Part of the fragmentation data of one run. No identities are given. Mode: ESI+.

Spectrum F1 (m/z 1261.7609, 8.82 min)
784.5993 5
718.5222 4
367.1449 23
366.1373 100
206.0913 4
204.0857 27
184.0797 6
164.0887 5
143.1019 4

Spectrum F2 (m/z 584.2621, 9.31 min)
584.2614 18
352.2410 4
301.1465 3
300.1446 12
299.1388 100
287.1333 6
286.1315 35
221.1530 3
217.1920 5

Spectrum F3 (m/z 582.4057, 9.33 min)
491.3458 4
300.1429 15
299.1392 100
287.1411 7
286.1314 35
284.1111 3
271.1441 4
271.1090 3
269.1064 5
253.2179 5
235.2033 8
227.1190 5
221.1484 6
217.1949 11
213.1011 3
210.0919 4
207.1363 4
195.1098 4
187.1489 3
179.1434 3
177.1652 4
169.1029 4
167.1079 4
165.0865 8
159.1192 3
153.1279 4
151.1137 5
147.1184 7
145.1019 4
144.0920 4
133.1029 4
111.1153 6
109.1008 5

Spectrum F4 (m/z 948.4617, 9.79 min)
904.4672 9
813.5385 8
810.6152 8
807.5685 17
806.5703 18
805.5460 14
782.5620 15
781.5516 38
780.5539 100
780.4964 11
757.5710 8
722.4810 8
721.5081 12
721.4718 11
611.2544 8
597.4739 14
588.5353 8
520.9587 8
465.3533 8
341.0211 8
337.2746 8
324.9968 12
284.0002 26
281.9952 7
279.2377 8
268.0038 31
265.9913 10
184.0745 69
179.1171 14
175.1498 8
146.9805 20
131.0704 8
118.0842 10
117.0905 13
103.0749 16
86.0931 8

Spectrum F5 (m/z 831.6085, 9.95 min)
773.5065 8
551.0927 5
548.7983 5
534.3367 5
526.4374 6
447.2802 16
367.2689 5
351.1253 6
309.2370 5
293.1718 7
291.2156 5
284.9875 5
265.1950 5
233.1776 10
215.1617 8
193.1571 5
184.0737 100
184.0191 8
175.1315 13
146.9810 6
135.1183 6
118.0839 7
117.0947 13
97.0986 5

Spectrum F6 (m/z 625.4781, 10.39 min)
623.0262 26
622.0285 100
541.0114 5
540.0056 16
478.9926 6
457.9581 6
455.9930 6
409.0284 6
394.9551 6
357.0723 5
342.3207 7
279.2296 6
275.9674 5
265.2642 5
184.0742 5
165.0856 7
159.1164 6
121.0022 6

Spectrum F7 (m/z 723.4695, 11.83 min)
703.4523 7
686.4325 21
686.3768 8
685.4340 100
685.2786 5
665.5057 23
608.3832 6
551.3885 6
551.3374 6
439.2297 6
429.2325 6
340.7972 6
306.8636 6
198.8673 10
149.0000 5

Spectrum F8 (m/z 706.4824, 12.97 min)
706.4829 100
679.4563 12
621.4164 8
563.3750 11
525.3462 12
505.3281 11
503.3253 9
496.3318 6
467.8083 9
467.3062 10
448.2936 11
447.2950 14
438.7906 6
438.2871 9
429.2908 7
409.7697 8
409.2673 11
389.2489 18
387.2362 7
380.2468 18
331.2290 8
305.8687 8
273.1868 7
267.1748 7
247.8282 10
244.1656 10
233.1728 16
228.8191 11
215.1434 18
187.1284 7
186.1242 25
175.1325 11
157.1247 8
157.1044 14
117.0914 13
115.0747 11

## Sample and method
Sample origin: Mus musculus
Mass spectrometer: maXis
Study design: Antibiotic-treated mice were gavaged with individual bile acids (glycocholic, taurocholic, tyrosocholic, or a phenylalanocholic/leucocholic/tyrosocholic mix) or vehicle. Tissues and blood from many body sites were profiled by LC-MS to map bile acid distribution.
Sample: treatment: gavage of Glycocholic acid; extract: methanol-water (7:3); health: healthy; material: colon; background: antibiotic treated (ampicillin, vancomycin, neomycin, metronidazole); method: C18 reverse phase, ESI positive, maXis Impact HD
Title: Antibiotic Mice All Tissue
